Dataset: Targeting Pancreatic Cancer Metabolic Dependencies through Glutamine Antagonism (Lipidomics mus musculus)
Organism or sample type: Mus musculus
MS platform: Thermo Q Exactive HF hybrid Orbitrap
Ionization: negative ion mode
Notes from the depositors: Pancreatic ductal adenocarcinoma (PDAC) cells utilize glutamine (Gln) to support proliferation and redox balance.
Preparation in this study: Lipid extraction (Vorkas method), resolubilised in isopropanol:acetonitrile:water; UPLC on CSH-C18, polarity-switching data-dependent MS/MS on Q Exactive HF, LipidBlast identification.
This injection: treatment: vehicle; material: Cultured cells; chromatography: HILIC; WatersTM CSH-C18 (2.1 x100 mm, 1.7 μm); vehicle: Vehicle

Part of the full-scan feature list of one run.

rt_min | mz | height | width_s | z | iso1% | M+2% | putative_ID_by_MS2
1.11 | 628.0576 | 8.9e4 | 7 | 1 | 20 | - |
1.15 | 353.0495 | 4.7e5 | 7 | 1 | 20 | 5 |
1.15 | 606.0757 | 4.1e5 | 7 | 1 | 17 | 5 |
1.15 | 568.7736 | 2.0e5 | 5 | - | - | - |
1.15 | 440.8609 | 1.5e5 | 5 | - | - | - |
1.15 | 526.7627 | 1.5e5 | 5 | - | - | - |
1.15 | 367.2445 | 1.2e5 | 7 | 1 | 18 | 36 |
1.17 | 580.1662 | 1.7e5 | 5 | 1 | 21 | 29 |
1.17 | 357.0896 | 1.6e5 | 7 | - | - | - |
1.17 | 354.0620 | 1.1e5 | 7 | 1 | 10 | - |
1.19 | 377.0861 | 1.9e5 | 4 | - | - | - |
1.19 | 379.0832 | 7.3e4 | 4 | - | - | - |
1.26 | 403.0211 | 1.7e5 | 4 | - | - | - |
1.26 | 417.0371 | 1.5e5 | 4 | - | - | - |
1.26 | 389.0057 | 1.1e5 | 4 | - | - | - |
1.26 | 471.0084 | 1.0e5 | 4 | - | - | - |
1.26 | 567.0268 | 8.5e4 | 4 | - | - | - |
1.26 | 553.0116 | 7.9e4 | 4 | - | - | - |
1.28 | 387.0264 | 2.8e6 | 6 | 1 | 11 | - |
1.28 | 373.0107 | 2.3e6 | 6 | 1 | 10 | - |
1.28 | 455.0139 | 1.8e6 | 6 | 1 | 11 | - |
1.28 | 469.0294 | 1.5e6 | 6 | 1 | 15 | - |
1.28 | 537.0170 | 1.2e6 | 6 | 1 | 16 | - |
1.28 | 440.9982 | 1.1e6 | 6 | 1 | 12 | - |
1.28 | 523.0012 | 1.1e6 | 6 | 1 | 11 | 4 |
1.28 | 358.9951 | 1.0e6 | 6 | 1 | 9 | - |
1.28 | 551.0329 | 8.7e5 | 6 | 1 | 15 | - |
1.28 | 605.0049 | 7.1e5 | 6 | 1 | 19 | - |
1.28 | 619.0204 | 7.0e5 | 6 | 1 | 15 | - |
1.28 | 687.0081 | 5.6e5 | 6 | 1 | 20 | - |
1.28 | 508.9855 | 5.4e5 | 7 | 1 | 10 | 3 |
1.28 | 701.0239 | 5.0e5 | 6 | - | - | - |
1.28 | 470.9877 | 4.9e5 | 6 | - | - | - |
1.28 | 552.9911 | 4.9e5 | 6 | - | - | - |
1.28 | 426.9825 | 4.7e5 | 7 | 1 | 15 | - |
1.28 | 590.9892 | 4.6e5 | 6 | 1 | 13 | - |
1.28 | 403.0003 | 4.2e5 | 6 | - | - | - |
1.28 | 633.0362 | 4.0e5 | 6 | - | - | - |
1.28 | 672.9926 | 3.9e5 | 6 | 1 | 15 | - |
1.28 | 538.9753 | 3.9e5 | 6 | 1 | 18 | 6 |
1.28 | 485.0034 | 3.9e5 | 6 | - | - | - |
1.28 | 634.9945 | 3.6e5 | 6 | - | - | - |
1.28 | 620.9787 | 3.5e5 | 6 | 1 | 14 | - |
1.28 | 567.0068 | 3.4e5 | 6 | - | - | - |
1.28 | 391.2889 | 3.1e5 | 6 | - | - | - |
1.28 | 702.9821 | 3.0e5 | 6 | 1 | 13 | - |
1.28 | 388.9847 | 2.9e5 | 6 | - | - | - |
1.28 | 456.9722 | 2.8e5 | 6 | 1 | 10 | - |
1.28 | 716.9979 | 2.8e5 | 6 | - | - | - |
1.28 | 688.9665 | 2.5e5 | 7 | 1 | 25 | - |
1.28 | 769.0114 | 2.3e5 | 6 | - | - | - |
1.28 | 754.9958 | 2.3e5 | 6 | - | - | - |
1.28 | 606.9633 | 2.3e5 | 7 | 1 | 18 | 5 |
1.28 | 649.0102 | 2.2e5 | 6 | - | - | - |
1.28 | 658.9770 | 2.1e5 | 9 | 1 | 15 | - |
1.28 | 576.9736 | 2.1e5 | 9 | 1 | 17 | - |
1.28 | 783.0271 | 2.1e5 | 6 | - | - | - |
1.28 | 524.9597 | 2.1e5 | 9 | - | - | - |
1.28 | 494.9703 | 2.0e5 | 9 | 1 | 16 | - |
1.28 | 770.9700 | 1.9e5 | 6 | 1 | 17 | - |
1.28 | 784.9856 | 1.8e5 | 5 | - | - | - |
1.28 | 444.0843 | 1.5e5 | 7 | - | - | - |
1.28 | 851.0145 | 1.5e5 | 5 | - | - | - |
1.28 | 374.9690 | 1.4e5 | 7 | - | - | - |
1.28 | 485.0243 | 1.3e5 | 4 | - | - | - |
1.28 | 852.9731 | 1.3e5 | 5 | - | - | - |
1.28 | 412.9671 | 1.3e5 | 9 | 1 | 10 | - |
1.28 | 740.9804 | 1.2e5 | 7 | 1 | 23 | - |
1.28 | 836.9991 | 1.2e5 | 6 | - | - | - |
1.28 | 866.9887 | 1.2e5 | 5 | - | - | - |
1.28 | 442.9566 | 1.1e5 | 10 | - | - | - |
1.28 | 650.9686 | 1.1e5 | 5 | - | - | - |
1.28 | 822.9837 | 1.0e5 | 7 | - | - | - |
1.28 | 377.2730 | 9.9e4 | 6 | - | - | - |
1.28 | 430.0685 | 8.9e4 | 6 | - | - | - |
1.28 | 934.9757 | 8.7e4 | 5 | - | - | - |
1.28 | 636.9528 | 8.4e4 | 5 | - | - | - |
1.28 | 718.9562 | 8.4e4 | 5 | - | - | - |
1.28 | 362.0812 | 8.4e4 | 6 | - | - | - |
1.28 | 568.9652 | 8.1e4 | 5 | - | - | - |
1.28 | 554.9493 | 7.8e4 | 5 | - | - | - |
1.28 | 904.9872 | 7.4e4 | 5 | - | - | - |
1.31 | 674.9509 | 1.5e5 | 9 | 1 | 18 | - |
1.31 | 756.9544 | 1.1e5 | 9 | 1 | 22 | - |
1.31 | 838.9575 | 1.1e5 | 6 | 1 | 21 | - |
1.31 | 824.9421 | 9.3e4 | 7 | 1 | 18 | - |
1.34 | 592.9477 | 1.3e5 | 7 | 1 | 19 | - |
1.34 | 644.9614 | 1.2e5 | 7 | 1 | 15 | - |
1.34 | 510.9440 | 1.1e5 | 9 | 1 | 12 | - |
1.34 | 660.9354 | 1.1e5 | 7 | 1 | 15 | - |
1.34 | 562.9579 | 9.4e4 | 10 | 1 | 13 | - |
1.34 | 742.9388 | 9.0e4 | 7 | - | - | - |
1.34 | 578.9321 | 8.6e4 | 8 | - | - | - |
1.34 | 810.9265 | 8.5e4 | 6 | - | - | - |
1.34 | 726.9648 | 8.2e4 | 9 | 1 | 18 | - |
1.47 | 394.8877 | 2.1e5 | 5 | 1 | 14 | 50 |
1.66 | 479.2843 | 1.0e5 | 8 | 1 | 31 | 5 |
1.71 | 396.1466 | 1.8e5 | 9 | 1 | 19 | 5 |
1.71 | 393.1724 | 1.4e5 | 18 | 1 | 21 | 5 |
1.71 | 379.1566 | 1.2e5 | 9 | 1 | 20 | 4 |
1.88 | 410.1624 | 1.5e5 | 10 | 1 | 19 | 4 |
1.88 | 407.1879 | 1.3e5 | 10 | 1 | 23 | 5 |
1.99 | 621.3053 | 1.1e5 | 9 | 1 | 31 | 6 |
2.03 | 422.3278 | 4.8e6 | 8 | 1 | 27 | 4 |
2.03 | 408.3121 | 2.2e6 | 6 | 1 | 26 | 4 |
2.03 | 394.2963 | 7.8e5 | 8 | 1 | 24 | 3 |
2.03 | 377.2730 | 1.2e5 | 9 | 1 | 23 | 4 |
2.06 | 597.3052 | 4.9e5 | 9 | 1 | 29 | 6 |
2.10 | 421.2036 | 9.5e4 | 10 | 1 | 21 | 5 |
2.36 | 450.3596 | 1.2e5 | 9 | 1 | 29 | - |
2.38 | 353.2127 | 1.6e5 | 8 | 1 | 25 | 3 |
2.38 | 378.2419 | 1.4e5 | 29 | 1 | 21 | 2 |
2.63 | 450.3588 | 1.4e7 | 8 | 1 | 30 | 4 |
2.63 | 436.3432 | 5.3e6 | 7 | 1 | 30 | 4 |
2.63 | 422.3278 | 2.2e6 | 7 | 1 | 26 | 4 |
2.63 | 380.2572 | 2.8e5 | 13 | 1 | 21 | 3 |
2.63 | 439.3177 | 2.1e5 | 7 | 1 | 27 | - |
2.63 | 412.2989 | 1.4e5 | 8 | 1 | 30 | 44 |
2.63 | 426.3146 | 1.3e5 | 9 | 1 | 33 | 37 |
2.63 | 453.3332 | 1.0e5 | 9 | 1 | 26 | - |
2.63 | 466.3535 | 8.7e4 | 7 | 1 | 30 | - |
2.67 | 377.2729 | 2.2e5 | 10 | 1 | 20 | - |
2.69 | 456.3077 | 9.3e4 | 10 | 1 | 28 | - |
2.71 | 599.3210 | 1.8e5 | 8 | 1 | 33 | 9 |
2.71 | 554.3468 | 1.4e5 | 8 | 1 | 29 | - |
2.84 | 587.4071 | 2.0e5 | 8 | 1 | 27 | 5 |
3.15 | 540.3680 | 9.1e4 | 8 | 1 | 31 | 4 |
3.15 | 437.2917 | 9.0e4 | 7 | 1 | 24 | 3 |
3.30 | 438.3007 | 1.7e5 | 8 | 1 | 21 | 3 |
3.50 | 478.3902 | 4.3e6 | 6 | 1 | 32 | 5 |
3.50 | 464.3746 | 1.5e6 | 6 | 1 | 31 | 5 |
3.50 | 450.3591 | 5.1e5 | 6 | 1 | 29 | 5 |
3.50 | 377.2730 | 1.5e5 | 8 | 1 | 18 | 5 |
3.50 | 484.3389 | 8.5e4 | 6 | 1 | 33 | - |
3.56 | 358.2966 | 5.3e5 | 6 | 1 | 23 | 2 |
3.62 | 397.2752 | 8.9e4 | 7 | 1 | 23 | - |
3.65 | 582.3789 | 1.5e5 | 7 | 1 | 31 | 6 |
3.76 | 557.1094 | 1.1e5 | 7 | 1 | 28 | 11 |
3.78 | 480.3103 | 7.5e4 | 8 | 1 | 25 | - |
3.80 | 439.3072 | 7.7e4 | 7 | 1 | 28 | - |
3.96 | 395.2960 | 8.9e4 | 5 | 1 | 28 | 4 |
3.98 | 415.3073 | 1.7e5 | 7 | 1 | 22 | 3 |
4.13 | 465.3048 | 2.7e6 | 7 | 1 | 31 | 4 |
4.13 | 550.2827 | 2.3e5 | 7 | 1 | 29 | 4 |
4.13 | 547.3083 | 1.4e5 | 7 | 1 | 31 | 6 |
4.13 | 533.2924 | 9.0e4 | 7 | 1 | 30 | 5 |
4.38 | 449.3491 | 1.3e5 | 7 | 1 | 28 | 4 |
4.49 | 475.3647 | 7.4e4 | 8 | 1 | 27 | 5 |
4.64 | 386.3280 | 3.7e6 | 5 | 1 | 24 | 3 |
4.64 | 372.3122 | 1.1e6 | 5 | 1 | 25 | 2 |
4.64 | 362.2836 | 8.8e5 | 7 | 1 | 21 | 34 |
4.70 | 839.1251 | 2.9e5 | 7 | 1 | 45 | 21 |
4.86 | 461.3493 | 7.3e4 | 7 | 1 | 24 | - |
4.90 | 363.2524 | 8.3e4 | 8 | 1 | 21 | - |
5.59 | 791.4891 | 1.1e5 | 7 | 1 | 48 | 17 |
6.34 | 365.2678 | 2.0e5 | 8 | 1 | 20 | 2 |
6.34 | 351.2522 | 1.0e5 | 8 | 1 | 20 | - |
6.34 | 368.2423 | 9.6e4 | 8 | 1 | 16 | - |
6.58 | 805.4896 | 1.2e5 | 9 | 1 | 43 | 14 |
7.17 | 819.5204 | 3.0e5 | 8 | 1 | 55 | 14 |
7.21 | 760.5154 | 1.1e5 | 8 | 1 | 44 | 10 |
7.25 | 881.5210 | 9.8e4 | 8 | 1 | 54 | 15 |
7.50 | 745.5046 | 2.6e5 | 8 | 1 | 44 | 11 |
7.85 | 831.5051 | 7.4e4 | 7 | 1 | 43 | 12 |
7.85 | 881.5208 | 7.3e4 | 8 | 1 | 53 | 15 |
8.02 | 771.5201 | 8.9e4 | 12 | 1 | 45 | 13 |
8.06 | 857.5207 | 1.0e5 | 8 | 1 | 50 | 15 |
8.22 | 807.5051 | 2.5e5 | 8 | 1 | 50 | 13 |
8.39 | 857.5204 | 5.4e5 | 8 | 1 | 51 | 14 |
8.46 | 833.5207 | 6.8e5 | 10 | 1 | 48 | 15 |
8.61 | 733.5519 | 3.1e5 | 8 | 1 | 46 | 11 |
8.61 | 965.5399 | 7.4e4 | 9 | 1 | 54 | 19 |
8.63 | 883.5363 | 9.2e5 | 9 | 1 | 53 | 16 |
8.65 | 758.4994 | 8.6e4 | 13 | 1 | 43 | 11 |
8.76 | 736.5152 | 5.2e5 | 8 | 1 | 44 | 10 |
8.76 | 719.4886 | 1.3e5 | 10 | 1 | 42 | 11 |
8.76 | 722.4996 | 8.3e4 | 8 | 1 | 43 | 9 |
8.96 | 759.5675 | 5.7e5 | 8 | 1 | 44 | 12 |
8.96 | 745.5520 | 8.3e4 | 8 | 1 | 46 | 10 |
9.03 | 745.5044 | 1.6e5 | 13 | 1 | 43 | 11 |
9.05 | 859.5359 | 1.9e5 | 14 | 1 | 50 | 15 |
9.07 | 762.5304 | 1.3e6 | 9 | 1 | 46 | 12 |
9.07 | 748.5149 | 2.1e5 | 9 | 1 | 44 | 11 |
9.07 | 830.5182 | 9.7e4 | 9 | 1 | 49 | 14 |
9.07 | 844.5334 | 9.1e4 | 9 | 1 | 44 | 14 |
9.20 | 883.5361 | 1.8e5 | 8 | 1 | 51 | 18 |
9.24 | 812.5467 | 7.5e4 | 8 | 1 | 44 | 13 |
9.31 | 759.5676 | 8.0e4 | 8 | 1 | 39 | 11 |
9.35 | 859.5358 | 2.0e5 | 8 | 1 | 48 | 16 |
9.35 | 747.5201 | 8.2e4 | 9 | - | - | - |
9.40 | 788.5462 | 1.4e6 | 9 | 1 | 48 | 13 |
9.40 | 774.5306 | 2.1e5 | 9 | 1 | 50 | 11 |
9.40 | 856.5337 | 9.7e4 | 9 | 1 | 47 | 13 |
9.40 | 870.5493 | 9.3e4 | 9 | 1 | 53 | 14 |
9.55 | 838.5622 | 1.2e5 | 8 | 1 | 54 | 17 |
9.59 | 871.5354 | 9.3e4 | 8 | 1 | 51 | 15 |
9.61 | 885.5518 | 1.7e5 | 9 | 1 | 48 | 15 |
9.64 | 843.5411 | 1.7e5 | 8 | 1 | 49 | 15 |
9.68 | 773.5356 | 3.7e5 | 10 | 1 | 48 | - |
9.72 | 645.4514 | 8.8e4 | 14 | 1 | 38 | 8 |
9.83 | 869.5569 | 5.6e5 | 10 | 1 | 52 | 16 |
9.90 | 747.5677 | 1.6e5 | 9 | 1 | 44 | 10 |
10.07 | 686.4781 | 1.1e5 | 9 | 1 | 44 | 9 |
10.07 | 814.5625 | 8.8e4 | 18 | 1 | 52 | 14 |
10.18 | 859.5362 | 2.9e5 | 12 | 1 | 51 | 14 |
10.20 | 736.4941 | 1.6e5 | 8 | 1 | 44 | 12 |
10.22 | 909.5521 | 2.2e5 | 8 | 1 | 53 | 17 |
10.31 | 722.5359 | 9.0e4 | 8 | 1 | 44 | 11 |
10.44 | 885.5519 | 3.5e5 | 9 | 1 | 53 | 15 |
10.44 | 776.5465 | 1.5e5 | 10 | 1 | 45 | 12 |
10.48 | 834.5312 | 2.0e5 | 9 | - | - | - |
10.70 | 835.5363 | 9.6e5 | 12 | 1 | 50 | 14 |
10.70 | 748.5515 | 1.3e5 | 23 | 1 | 44 | 12 |
10.70 | 917.5397 | 8.9e4 | 12 | 1 | 47 | 14 |
10.77 | 802.5624 | 1.3e5 | 9 | 1 | 47 | 14 |
10.96 | 885.5513 | 2.0e6 | 9 | 1 | 53 | 17 |
10.96 | 861.5515 | 1.9e6 | 9 | 1 | 50 | 15 | PI 36:2, C45H83O13P [M-H]-
10.96 | 967.5548 | 1.6e5 | 9 | 1 | 56 | 16 |
10.96 | 943.5545 | 1.5e5 | 10 | 1 | 56 | 15 |
10.96 | 774.5669 | 9.4e4 | 10 | 1 | 48 | 11 |
10.96 | 499.3798 | 8.2e4 | 8 | 1 | 36 | 5 |
11.02 | 760.5149 | 6.2e5 | 10 | 1 | 45 | 10 |
11.02 | 782.4970 | 9.1e4 | 10 | 1 | 49 | 13 |
11.05 | 911.5675 | 1.3e5 | 9 | 1 | 56 | 17 |
11.13 | 786.5308 | 2.6e5 | 18 | 1 | 48 | - |
11.24 | 810.5311 | 2.6e5 | 9 | 1 | 48 | 13 |
11.33 | 864.5781 | 8.1e4 | 8 | 1 | 58 | 15 |
11.35 | 836.5460 | 1.4e5 | 9 | 1 | 54 | 14 |
11.40 | 761.5825 | 5.4e6 | 8 | 1 | 46 | 12 |
11.40 | 747.5672 | 6.6e5 | 9 | 1 | 46 | 10 |
11.40 | 747.5200 | 4.6e5 | 17 | 1 | 43 | 12 |
11.40 | 843.5856 | 3.8e5 | 9 | 1 | 49 | 15 |
11.40 | 737.5384 | 1.8e5 | 9 | 1 | 44 | 29 |
11.40 | 687.5454 | 1.5e5 | 9 | 1 | 39 | 10 |
11.40 | 799.5284 | 7.9e4 | 9 | 1 | 40 | 5 |
11.42 | 829.5701 | 3.1e5 | 9 | 1 | 46 | 12 |
11.42 | 764.5570 | 1.7e5 | 9 | 1 | 48 | 12 |
11.42 | 911.5734 | 1.3e5 | 10 | 1 | 51 | 14 |
11.42 | 925.5891 | 8.6e4 | 10 | 1 | 51 | 15 |
11.42 | 887.5669 | 8.0e4 | 10 | 1 | 57 | 20 |
11.46 | 491.3597 | 1.3e5 | 21 | 1 | 27 | - |
11.50 | 861.5510 | 3.8e5 | 16 | 1 | 50 | 15 |
11.55 | 505.3755 | 4.6e5 | 14 | 1 | 32 | 5 |
11.55 | 365.3426 | 3.1e5 | 8 | 1 | 25 | 3 |
11.55 | 377.2730 | 2.3e5 | 17 | 1 | 18 | 4 |
11.55 | 463.3285 | 1.9e5 | 13 | 1 | 24 | 7 |
11.55 | 773.5349 | 1.4e5 | 23 | 1 | 46 | 13 |
11.55 | 433.3357 | 9.3e4 | 13 | 1 | 26 | 3 |
11.55 | 367.2441 | 7.4e4 | 9 | 1 | 17 | 37 |
11.57 | 764.5459 | 7.8e5 | 9 | 1 | 43 | 11 |
11.57 | 750.5304 | 1.5e5 | 9 | 1 | 44 | 11 |
11.57 | 846.5487 | 1.1e5 | 8 | 1 | 48 | 12 |
11.57 | 832.5338 | 8.1e4 | 9 | 1 | 41 | 14 |
11.64 | 873.5514 | 1.4e5 | 10 | 1 | 52 | 15 |
11.77 | 796.6548 | 1.6e5 | 10 | 1 | 47 | 12 |
11.85 | 748.5508 | 8.3e4 | 9 | 1 | 44 | 9 |
11.92 | 871.5714 | 1.3e5 | 10 | - | - | - |
11.92 | 824.5820 | 8.7e4 | 9 | 1 | 51 | 16 |
11.96 | 790.5611 | 4.0e6 | 10 | 1 | 48 | 13 |
11.96 | 776.5458 | 4.8e5 | 12 | 1 | 46 | 12 |
11.96 | 872.5635 | 2.7e5 | 12 | 1 | 53 | 14 |
11.96 | 858.5486 | 2.2e5 | 12 | 1 | 48 | 13 |
11.96 | 766.5170 | 1.5e5 | 12 | 1 | 43 | 28 |
11.96 | 793.5353 | 1.1e5 | 12 | 1 | 47 | 15 |
11.99 | 940.5517 | 1.0e5 | 12 | 1 | 51 | 16 |
11.99 | 861.5506 | 8.0e4 | 18 | - | - | - |
12.16 | 887.5666 | 4.8e5 | 9 | 1 | 53 | 16 |
12.16 | 571.4695 | 2.5e5 | 8 | 1 | 34 | 7 |
12.16 | 544.4505 | 1.2e5 | 9 | 1 | 39 | 33 |
12.18 | 840.5768 | 3.2e5 | 9 | 1 | 52 | 15 |
12.18 | 849.5507 | 1.3e5 | 11 | 1 | 51 | 16 |
12.27 | 720.4982 | 1.8e5 | 9 | 1 | 47 | 10 |
12.29 | 762.5663 | 8.2e4 | 11 | 1 | 47 | 14 |
12.29 | 824.6024 | 7.8e4 | 9 | 1 | 46 | 14 |
12.34 | 816.5768 | 3.4e6 | 9 | 1 | 49 | 13 |
12.34 | 802.5613 | 4.0e5 | 11 | 1 | 49 | 12 |
12.34 | 898.5799 | 2.5e5 | 11 | 1 | 53 | 14 |
12.34 | 884.5642 | 2.0e5 | 11 | 1 | 47 | 13 |
12.34 | 792.5328 | 1.1e5 | 11 | - | - | - |
12.34 | 819.5511 | 9.2e4 | 11 | 1 | 54 | 94 |
12.34 | 966.5673 | 8.3e4 | 12 | 1 | 64 | 16 |
12.34 | 786.5300 | 8.0e4 | 11 | 1 | 45 | - |
12.38 | 861.5506 | 9.6e4 | 9 | 1 | 51 | 14 |
12.40 | 788.5243 | 1.4e5 | 16 | 1 | 45 | 10 |
12.51 | 866.5926 | 2.3e5 | 20 | 1 | 56 | - |
12.51 | 847.5716 | 1.6e5 | 16 | 1 | 56 | - |
12.51 | 812.5462 | 7.8e4 | 10 | 1 | 47 | 15 |
12.53 | 774.5301 | 8.3e4 | 10 | 1 | 49 | - |
12.58 | 871.5716 | 2.1e5 | 9 | 1 | 52 | 15 |
12.62 | 763.5980 | 1.3e6 | 9 | 1 | 45 | 12 |
12.62 | 749.5825 | 1.7e5 | 9 | 1 | 46 | 10 |
12.62 | 845.6012 | 1.1e5 | 9 | 1 | 52 | 13 |
12.62 | 831.5857 | 8.4e4 | 9 | 1 | 41 | 11 |
12.64 | 597.4854 | 5.5e5 | 8 | 1 | 38 | 7 |
12.64 | 570.4663 | 2.5e5 | 8 | 1 | 38 | 29 |
12.64 | 594.5110 | 1.5e5 | 8 | 1 | 39 | 8 |
12.64 | 580.4951 | 8.3e4 | 8 | 1 | 42 | 8 |
12.69 | 673.4822 | 8.1e4 | 18 | 1 | 44 | - |
12.71 | 758.5800 | 2.3e5 | 9 | 1 | 51 | 12 |
12.71 | 761.5543 | 1.8e5 | 10 | 1 | 46 | - |
12.71 | 734.5356 | 1.7e5 | 10 | 1 | 43 | 27 |
12.75 | 746.5354 | 8.3e4 | 13 | 1 | 47 | 14 |
12.84 | 722.5143 | 1.5e5 | 8 | 1 | 44 | 10 |
12.84 | 688.4933 | 1.4e5 | 10 | 1 | 42 | 10 |
12.97 | 738.5092 | 3.3e5 | 6 | 1 | 47 | 11 |
13.03 | 748.5505 | 1.4e5 | 8 | 1 | 41 | 11 |
13.03 | 748.5297 | 7.6e4 | 10 | 1 | 45 | 11 |
13.05 | 913.5823 | 8.2e4 | 9 | 1 | 58 | 16 |
13.08 | 842.5927 | 2.6e5 | 14 | 1 | 51 | 14 |
13.10 | 887.5665 | 1.8e6 | 6 | 1 | 53 | 16 |
13.10 | 714.5088 | 8.2e5 | 8 | 1 | 45 | 11 |
13.10 | 969.5697 | 1.5e5 | 8 | 1 | 55 | 16 |
13.10 | 796.5120 | 9.9e4 | 8 | 1 | 41 | 9 |
13.12 | 850.5976 | 2.6e5 | 6 | 1 | 51 | 17 |
13.14 | 778.5612 | 1.1e5 | 8 | 1 | 50 | 17 |
13.18 | 764.5246 | 7.7e5 | 10 | 1 | 48 | 13 |
13.18 | 846.5278 | 9.3e4 | 9 | 1 | 54 | 14 |
13.23 | 573.4851 | 1.3e5 | 7 | 1 | 31 | - |
13.25 | 876.6132 | 2.1e5 | 8 | 1 | 61 | 16 |
13.25 | 838.5610 | 1.0e5 | 7 | 1 | 58 | 17 |
13.27 | 774.5661 | 4.6e5 | 6 | 1 | 49 | - |
13.29 | 811.6206 | 1.7e6 | 6 | 1 | 48 | 14 |
13.29 | 797.6052 | 2.6e5 | 6 | 1 | 40 | 15 |
13.29 | 893.6241 | 1.3e5 | 7 | 1 | 50 | 18 |
13.29 | 879.6078 | 1.0e5 | 6 | 1 | 45 | 13 |
13.29 | 810.6144 | 1.0e5 | 6 | - | - | - |
13.29 | 814.5954 | 8.2e4 | 7 | 1 | 45 | - |
13.29 | 787.5762 | 7.8e4 | 7 | 1 | 48 | 26 |
13.32 | 746.5139 | 1.2e6 | 6 | 1 | 47 | 12 |
13.32 | 750.5659 | 1.2e6 | 6 | 1 | 47 | 11 |
13.32 | 842.5923 | 2.9e5 | 8 | 1 | 51 | 15 |
13.32 | 824.5818 | 2.8e5 | 6 | 1 | 51 | 22 |
13.32 | 736.5505 | 1.6e5 | 6 | 1 | 40 | 10 |
13.32 | 828.5170 | 1.2e5 | 6 | 1 | 54 | - |
13.32 | 832.5694 | 1.2e5 | 6 | 1 | 41 | 13 |
13.32 | 818.5530 | 7.8e4 | 7 | 1 | 46 | - |
13.34 | 804.5768 | 6.2e5 | 7 | 1 | 48 | 14 |
13.34 | 790.5609 | 9.1e4 | 8 | 1 | 46 | - |
13.37 | 863.5660 | 5.3e6 | 7 | 1 | 50 | 15 |
13.37 | 945.5692 | 3.9e5 | 7 | 1 | 54 | 15 |
13.37 | 921.5252 | 9.5e4 | 7 | 1 | 44 | 34 |
13.37 | 948.5441 | 8.9e4 | 7 | 1 | 43 | - |
13.39 | 850.5975 | 1.6e5 | 10 | 1 | 52 | - |
13.39 | 1027.5726 | 9.8e4 | 7 | 1 | 59 | - |
13.39 | 696.4982 | 7.6e4 | 7 | 1 | 53 | - |
13.46 | 772.5296 | 4.6e5 | 8 | 1 | 51 | 14 |
13.46 | 868.6078 | 2.1e5 | 10 | 1 | 53 | 18 |
13.46 | 599.5006 | 1.1e5 | 8 | 1 | 37 | 10 |
13.48 | 585.4850 | 2.0e5 | 5 | 1 | 38 | - |
13.48 | 740.5244 | 2.0e5 | 10 | 1 | 48 | - |
13.48 | 760.5951 | 1.8e5 | 7 | 1 | 47 | - |
13.48 | 582.5104 | 1.1e5 | 7 | 1 | 36 | - |
13.48 | 558.4658 | 1.0e5 | 5 | - | - | - |
13.50 | 776.5817 | 5.2e6 | 6 | 1 | 46 | 12 |
13.50 | 762.5661 | 6.1e5 | 7 | 1 | 71 | 26 |
13.50 | 830.5924 | 5.9e5 | 8 | 1 | 50 | 14 |
13.50 | 858.5847 | 3.8e5 | 7 | 1 | 51 | 14 |
13.50 | 779.5563 | 1.8e5 | 9 | 1 | 42 | 13 |
13.50 | 844.5690 | 1.8e5 | 8 | 1 | 52 | 16 |
13.50 | 736.5505 | 1.6e5 | 7 | 1 | 38 | 23 |
13.50 | 752.5378 | 1.6e5 | 8 | 1 | 43 | 28 |
13.50 | 892.5301 | 1.5e5 | 7 | 1 | 51 | - |
13.50 | 913.5802 | 8.2e4 | 7 | - | - | - |
13.52 | 788.5450 | 5.8e6 | 7 | 1 | 47 | 13 |
13.52 | 810.5271 | 6.0e5 | 7 | 1 | 47 | 12 |
13.52 | 814.5609 | 2.2e5 | 8 | 1 | 45 | - |
13.52 | 405.1403 | 9.3e4 | 348 | - | - | - |
13.55 | 748.5291 | 2.5e6 | 6 | 1 | 49 | 13 |
13.55 | 826.5973 | 2.0e6 | 6 | 1 | 51 | 15 |
13.55 | 764.5243 | 2.9e5 | 6 | 1 | 44 | - |
13.55 | 812.5815 | 2.5e5 | 6 | 1 | 46 | 13 |
13.55 | 830.5326 | 1.8e5 | 6 | 1 | 55 | - |
13.55 | 908.6005 | 1.7e5 | 6 | 1 | 41 | - |
13.55 | 802.5560 | 7.8e4 | 8 | 1 | 50 | - |
13.55 | 894.5847 | 7.3e4 | 5 | 1 | 62 | - |
13.58 | 802.5972 | 2.0e6 | 8 | 1 | 50 | 13 |
13.58 | 788.5802 | 2.6e5 | 6 | 1 | 42 | - |
13.58 | 884.6005 | 1.5e5 | 8 | 1 | 54 | 17 |
13.58 | 800.5815 | 1.0e5 | 9 | 1 | 52 | - |
13.58 | 870.5847 | 8.5e4 | 8 | - | - | - |
13.58 | 829.5716 | 7.7e4 | 8 | - | - | - |
13.60 | 407.1400 | 1.5e5 | 348 | - | - | - |
13.62 | 852.6129 | 1.9e6 | 6 | 1 | 52 | 16 |
13.62 | 775.5493 | 1.5e6 | 7 | 1 | 37 | - |
13.62 | 774.5451 | 1.3e6 | 7 | - | - | - |
13.62 | 889.5816 | 7.3e5 | 10 | 1 | 47 | 15 |
13.62 | 838.5973 | 2.5e5 | 6 | 1 | 49 | 16 |
13.62 | 409.1406 | 2.1e5 | 348 | - | - | - |
13.62 | 709.5524 | 1.6e5 | 6 | - | - | - |
13.62 | 934.6164 | 1.5e5 | 6 | 1 | 59 | 17 |
13.62 | 856.5481 | 1.2e5 | 6 | - | - | - |
13.62 | 857.5521 | 1.2e5 | 7 | 1 | 34 | - |
13.62 | 828.5690 | 9.1e4 | 6 | - | - | - |
13.62 | 855.5876 | 8.5e4 | 7 | 1 | 45 | - |
13.62 | 920.6007 | 7.8e4 | 6 | 1 | 53 | - |
13.65 | 740.5243 | 2.3e5 | 7 | 1 | 47 | 11 |
13.65 | 408.1423 | 8.6e4 | 349 | - | - | - |
13.65 | 792.5769 | 7.5e4 | 5 | - | - | - |
13.67 | 722.5137 | 4.7e6 | 7 | 1 | 47 | 11 |
13.67 | 672.4979 | 1.1e6 | 6 | 1 | 42 | - |
